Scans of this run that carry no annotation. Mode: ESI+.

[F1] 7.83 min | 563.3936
strong (>30%): 207.100 207.137 251.127 267.159 281.139 283.263 298.138 561.404 563.395
medium (5-30%): 265.243

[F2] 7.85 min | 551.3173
strong (>30%): 551.319
medium (5-30%): 421.167 548.401 549.340 549.381
weak (<5%): 235.194 277.212 377.200 449.265 496.281

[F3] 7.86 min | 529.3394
strong (>30%): 153.125 195.068 213.141 227.127 245.134 251.048 269.054 325.127 339.279 381.183

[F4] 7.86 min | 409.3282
strong (>30%): 151.081 165.093 177.090 195.101 233.157 251.163 293.214 307.230 321.244 409.326

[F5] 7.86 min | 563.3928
strong (>30%): 207.136 267.146 298.133 561.399 563.389
medium (5-30%): 251.123 262.174 268.167 281.143 283.263

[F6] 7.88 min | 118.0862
strong (>30%): 94.940

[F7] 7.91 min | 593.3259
strong (>30%): 97.105 109.105 264.268 275.197 293.208 297.244 300.223 425.317 591.402 591.453

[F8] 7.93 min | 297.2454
strong (>30%): 147.122 159.119 233.222 279.227 295.232
medium (5-30%): 95.084 123.081 163.149 239.233 257.235

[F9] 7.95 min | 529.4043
strong (>30%): 529.409
medium (5-30%): 153.130 224.124 227.124 240.175 263.235 337.237 526.345 526.388 526.449

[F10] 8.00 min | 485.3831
strong (>30%): 186.087 189.111 203.180 208.122 277.207 296.297 325.244 383.335 483.340 485.383

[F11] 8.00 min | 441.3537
strong (>30%): 441.355
medium (5-30%): 83.085 112.088 165.133 175.148 203.025 301.213 383.319 425.344 439.295

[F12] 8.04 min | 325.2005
strong (>30%): 325.200
medium (5-30%): 102.065 126.140 133.106 149.094 173.123 213.190 248.230 265.224 269.132

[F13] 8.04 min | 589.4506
strong (>30%): 589.443
medium (5-30%): 269.026 291.199 293.214 309.197 319.219 321.232 322.280 337.237 587.436

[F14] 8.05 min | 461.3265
strong (>30%): 275.199 303.230 459.319
medium (5-30%): 153.052 179.115 181.083 182.087 304.224 443.360 459.230

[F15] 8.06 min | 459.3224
strong (>30%): 459.322
medium (5-30%): 303.234
weak (<5%): 181.084 275.197 304.210 375.277 415.355 457.262 457.316 457.356

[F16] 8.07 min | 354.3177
strong (>30%): 313.288 331.299 354.314
medium (5-30%): 95.085 99.121 122.102 166.131 175.115 299.285 332.311

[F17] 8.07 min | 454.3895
strong (>30%): 127.114 261.184 262.195 265.207 265.246 283.265 292.259 436.384 437.378 439.350

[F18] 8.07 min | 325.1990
strong (>30%): 325.201
medium (5-30%): 99.941 182.940 185.120 186.136 207.098 237.224 248.236 265.160 283.246

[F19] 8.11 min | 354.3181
strong (>30%): 331.301
medium (5-30%): 113.021 183.224 217.129 243.211 280.221 313.260 313.293 332.289 352.253

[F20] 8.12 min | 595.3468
strong (>30%): 279.231 593.436 595.338
medium (5-30%): 97.075 297.210 298.254 592.455 593.360 593.388 593.492

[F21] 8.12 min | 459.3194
strong (>30%): 393.363 439.360 457.368 459.317
medium (5-30%): 163.145 243.194 244.213 295.240 440.353 457.297

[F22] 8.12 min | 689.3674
strong (>30%): 233.171 389.254 689.372
medium (5-30%): 117.082 148.064 248.131 313.212 391.323 480.283 686.481

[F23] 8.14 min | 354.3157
strong (>30%): 313.292 331.295 331.317 354.312
medium (5-30%): 95.081 137.088 290.248 332.117 332.299 333.295

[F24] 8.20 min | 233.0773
strong (>30%): 233.078
weak (<5%): 156.044

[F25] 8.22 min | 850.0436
strong (>30%): 808.001
medium (5-30%): 211.136 253.194 309.141 317.913 407.102 635.915 675.967 695.990 808.957

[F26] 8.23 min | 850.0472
strong (>30%): 807.852 807.992 850.040
medium (5-30%): 249.128 337.110 523.355 675.977 808.994 809.941 847.471

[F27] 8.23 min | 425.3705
strong (>30%): 109.099 121.104 160.131 165.127 180.991 205.164 205.203 217.201 231.197 311.280

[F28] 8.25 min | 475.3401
strong (>30%): 303.227
medium (5-30%): 153.117 154.047 205.156 275.193 303.163 304.234 392.326 473.346 475.336

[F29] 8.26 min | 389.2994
strong (>30%): 389.300
medium (5-30%): 149.024 164.145 283.063 371.315 387.269
weak (<5%): 273.217 387.240

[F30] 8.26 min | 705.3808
strong (>30%): 337.104 703.474 703.523 705.382
medium (5-30%): 186.104 337.044 361.172 365.142 428.297 702.534

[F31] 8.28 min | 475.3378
strong (>30%): 303.231 304.222
medium (5-30%): 132.097 195.104 196.139 256.199 280.214 303.174 345.228 473.337

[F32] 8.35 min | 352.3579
strong (>30%): 352.354
medium (5-30%): 88.107 97.098 171.118 183.130 185.177 241.147 254.240 312.216 312.326

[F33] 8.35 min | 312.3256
strong (>30%): 312.323
medium (5-30%): 102.098 194.183
weak (<5%): 97.066 111.084 186.183 211.126 214.207 277.205 295.215

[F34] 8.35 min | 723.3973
strong (>30%): 723.396
medium (5-30%): 117.094 235.156 251.175 505.337 555.208 611.248 667.279 667.337 721.523

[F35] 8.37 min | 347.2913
strong (>30%): 347.295
medium (5-30%): 164.081 165.076 206.102 345.177 345.275
weak (<5%): 165.157 329.258 331.179

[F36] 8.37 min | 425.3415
strong (>30%): 149.100 163.155 175.146 180.986 202.141 206.201 271.237 279.248 319.317 423.357

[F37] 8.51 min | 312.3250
strong (>30%): 312.324
medium (5-30%): 310.315
weak (<5%): 165.123 177.124 185.120 209.118 265.213 276.180 293.208 294.165

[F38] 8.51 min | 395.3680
strong (>30%): 81.073 105.059 133.103 159.122 161.129 173.131 241.185 297.210 393.297
medium (5-30%): 201.174

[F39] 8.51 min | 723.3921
strong (>30%): 723.392
medium (5-30%): 233.080 293.197 337.102 481.157 485.358 611.262 667.333 706.570 721.418

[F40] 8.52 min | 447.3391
strong (>30%): 427.326 427.356 445.236 445.366 447.345
medium (5-30%): 97.105 165.079 172.119 176.059 181.088

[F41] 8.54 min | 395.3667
strong (>30%): 173.135 393.293
medium (5-30%): 82.954 133.106 154.097 187.152 191.175 199.149 324.213 338.325

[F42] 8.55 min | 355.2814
strong (>30%): 355.277
medium (5-30%): 93.062 222.050 263.241 270.992 290.180 297.312 317.207 331.296 353.266

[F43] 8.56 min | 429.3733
strong (>30%): 105.072 145.105 147.114 163.109 199.148 202.125 233.163 315.308 411.357 427.358

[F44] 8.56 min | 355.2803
strong (>30%): 355.281
medium (5-30%): 75.058 210.000 219.161 221.068 233.041 353.266
weak (<5%): 333.664 337.300 353.203

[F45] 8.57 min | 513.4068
strong (>30%): 513.406
medium (5-30%): 107.087 148.073 167.099 177.076 328.171 341.290 487.405 495.361 511.370

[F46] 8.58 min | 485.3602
strong (>30%): 97.072 125.098 220.100 295.229 323.289 333.286 352.066 394.295 483.333 483.371

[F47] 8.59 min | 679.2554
strong (>30%): 337.103 365.137
medium (5-30%): 259.907 338.095 366.142 676.462 676.509 677.378 677.471
weak (<5%): 148.062

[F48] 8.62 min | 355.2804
strong (>30%): 355.281
medium (5-30%): 165.128 212.140 240.192 249.000 265.244 298.248 331.287 353.190 353.265

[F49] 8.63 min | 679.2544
strong (>30%): 337.103 365.134
medium (5-30%): 252.255 337.022 338.102 366.063 366.139 676.518 677.459 677.505

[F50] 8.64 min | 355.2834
strong (>30%): 355.282
medium (5-30%): 98.972 161.138 184.088 187.102 247.245 331.314 353.230 353.251 353.278

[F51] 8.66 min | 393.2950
strong (>30%): 135.094 136.101 391.325 393.291
medium (5-30%): 149.030 154.096 252.126 333.255 337.122 391.244

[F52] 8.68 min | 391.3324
strong (>30%): 135.092 391.334
medium (5-30%): 95.049 102.113 136.099 137.135 153.100 364.227 373.345 389.325

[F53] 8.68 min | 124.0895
strong (>30%): 124.089
medium (5-30%): 123.047 123.090 124.038
weak (<5%): 124.112

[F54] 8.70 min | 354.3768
strong (>30%): 354.373
medium (5-30%): 284.295 285.290
weak (<5%): 105.062 211.813 299.215 338.337 352.185 352.292

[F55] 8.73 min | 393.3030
strong (>30%): 337.097 391.338 393.302
medium (5-30%): 215.175 263.067 263.235 281.201 325.186 333.221 391.280

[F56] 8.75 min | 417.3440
strong (>30%): 417.346
medium (5-30%): 135.050 135.071 135.093 136.099 149.030 153.105 186.107 265.258 401.274

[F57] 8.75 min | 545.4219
strong (>30%): 337.092 545.425
medium (5-30%): 171.139 235.178 263.142 291.178 311.296 337.023 543.398 543.441

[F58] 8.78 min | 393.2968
strong (>30%): 337.102 393.298
medium (5-30%): 95.081 107.051 137.132 141.131 145.107 147.108 215.145 283.253

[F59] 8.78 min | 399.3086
strong (>30%): 399.307
medium (5-30%): 245.180 247.174 299.143 338.070 338.210 339.092 383.311 397.197 397.346

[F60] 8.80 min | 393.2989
strong (>30%): 393.295
medium (5-30%): 133.094 175.147 226.935 241.157 264.229 335.317 337.078 370.349 391.337

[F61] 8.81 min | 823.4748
strong (>30%): 823.472
medium (5-30%): 767.404
weak (<5%): 251.134 252.271 337.083 637.271 665.329 693.293 693.338 821.456

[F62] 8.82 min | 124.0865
strong (>30%): 124.090
medium (5-30%): 123.085 123.966 124.035

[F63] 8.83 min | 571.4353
strong (>30%): 383.331
medium (5-30%): 187.160 261.111 337.107 383.278 383.379 384.340 432.373 569.406 571.430

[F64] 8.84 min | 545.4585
strong (>30%): 265.179 337.102 409.305 545.456
medium (5-30%): 165.089 260.044 308.210 401.406 449.383 543.345

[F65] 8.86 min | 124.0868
strong (>30%): 124.089
medium (5-30%): 123.090

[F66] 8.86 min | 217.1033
strong (>30%): 217.106
medium (5-30%): 170.134

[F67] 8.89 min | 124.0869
strong (>30%): 124.089
medium (5-30%): 124.061

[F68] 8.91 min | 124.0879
strong (>30%): 124.090
medium (5-30%): 116.965

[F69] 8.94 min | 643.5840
strong (>30%): 153.003 171.004 391.314 392.309 643.588
medium (5-30%): 138.013 243.113 338.117 361.239 640.956

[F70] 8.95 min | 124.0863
strong (>30%): 124.089
medium (5-30%): 123.962 124.042
weak (<5%): 124.244

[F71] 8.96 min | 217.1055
strong (>30%): 217.103
medium (5-30%): 217.273
weak (<5%): 216.624

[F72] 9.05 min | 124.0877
strong (>30%): 124.088
medium (5-30%): 83.059

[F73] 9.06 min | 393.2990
strong (>30%): 393.299
medium (5-30%): 190.994 279.149 299.282 391.205
weak (<5%): 337.103 391.256 391.342

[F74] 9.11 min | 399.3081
strong (>30%): 399.306
medium (5-30%): 281.183 284.294 315.284 318.123 321.333 334.097 340.349 380.302 397.767

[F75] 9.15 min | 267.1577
strong (>30%): 267.154
medium (5-30%): 98.986 249.157 249.176 251.204

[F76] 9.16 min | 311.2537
strong (>30%): 311.257
medium (5-30%): 169.118 196.077 277.226 288.083 309.163
weak (<5%): 293.214

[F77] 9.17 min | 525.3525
strong (>30%): 525.358
medium (5-30%): 247.078 249.183 262.110 294.249 352.235 365.138 412.311 481.330 523.402

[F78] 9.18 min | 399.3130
strong (>30%): 399.307
medium (5-30%): 168.010 170.113 339.664 356.184 397.314 397.324
weak (<5%): 304.943 356.280

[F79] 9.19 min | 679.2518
strong (>30%): 337.102 365.136
medium (5-30%): 338.106 366.138
weak (<5%): 156.137 337.038 338.077 367.115 367.153 677.482

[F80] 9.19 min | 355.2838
strong (>30%): 355.279
medium (5-30%): 123.103 337.166 353.225 353.264 353.709
weak (<5%): 314.279

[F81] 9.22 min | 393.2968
strong (>30%): 337.052 337.103 338.083 377.313
medium (5-30%): 208.897 211.113 272.237 372.202 383.444 391.200

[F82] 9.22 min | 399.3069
strong (>30%): 399.308
medium (5-30%): 206.113 261.114 262.076 283.149 313.180 338.139 339.257 397.297 397.329

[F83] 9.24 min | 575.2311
strong (>30%): 99.085 117.092 261.114 337.093 365.129 573.453
medium (5-30%): 175.120 233.082 233.172 365.162

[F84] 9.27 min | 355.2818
strong (>30%): 355.280
medium (5-30%): 334.789

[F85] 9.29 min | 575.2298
strong (>30%): 117.090 175.134 193.148 233.176 291.218 319.213 337.105 365.139 373.174 573.452

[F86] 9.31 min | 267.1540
strong (>30%): 267.158
medium (5-30%): 88.083 97.069 209.119
weak (<5%): 187.146

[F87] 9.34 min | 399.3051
strong (>30%): 399.303
medium (5-30%): 134.017 191.006 191.053 235.160 337.041 337.125 338.079 338.335 341.722

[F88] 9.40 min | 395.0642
strong (>30%): 337.101 393.292
medium (5-30%): 151.095 175.112 261.262 338.120 377.326 380.316 393.137 393.207

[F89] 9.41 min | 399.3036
strong (>30%): 163.060 261.097 337.115 397.326
medium (5-30%): 80.948 103.951 241.191 303.151 357.359 397.018

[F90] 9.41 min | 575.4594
strong (>30%): 337.093 365.122 365.135 575.461
medium (5-30%): 261.107 262.080 337.050 338.097 447.286 573.467

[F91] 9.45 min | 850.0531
strong (>30%): 807.900 808.000 850.064
medium (5-30%): 101.083 227.919 306.265 307.935 313.188 675.964 828.039

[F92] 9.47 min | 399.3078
strong (>30%): 261.121 399.308
medium (5-30%): 146.096 162.998 283.202 337.080 338.013 338.100 379.326 397.394

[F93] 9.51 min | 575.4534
strong (>30%): 575.458
medium (5-30%): 261.120 319.232 337.102 365.127
weak (<5%): 297.936 373.204 389.004 521.497 542.234

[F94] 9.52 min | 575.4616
strong (>30%): 575.459
medium (5-30%): 189.113 261.110 262.120 319.221 337.093 338.094 365.142 366.142 573.423

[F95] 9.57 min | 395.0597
strong (>30%): 337.100 338.118 393.287
medium (5-30%): 261.104 288.153 325.186 337.159 377.306 378.342 393.382

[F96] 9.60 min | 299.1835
strong (>30%): 299.185
medium (5-30%): 195.132 215.032 252.147 297.229

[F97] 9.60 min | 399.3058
strong (>30%): 399.311
medium (5-30%): 189.164 203.102 226.111 299.159 337.064 338.125 370.678 379.314 397.301

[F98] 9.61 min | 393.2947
strong (>30%): 183.087 231.899 311.127 337.083 337.111
medium (5-30%): 92.121 223.094 251.105 359.214 391.218

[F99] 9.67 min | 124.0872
strong (>30%): 123.958 124.088
medium (5-30%): 124.003
weak (<5%): 124.210

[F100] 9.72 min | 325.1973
strong (>30%): 325.197
weak (<5%): 158.918 269.143 287.097 288.145 307.228 322.786 323.110

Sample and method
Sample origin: Homo sapiens
Mass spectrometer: maXis
Preparation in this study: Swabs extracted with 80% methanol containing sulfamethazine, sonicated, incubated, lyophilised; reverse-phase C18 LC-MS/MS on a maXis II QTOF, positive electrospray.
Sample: method: reverse phase C18, positive ESI, maXis II; extract: 80% methanol; clinical group: deceased; treatment: decomposition of donor body outdoors; material: skin swab
Title: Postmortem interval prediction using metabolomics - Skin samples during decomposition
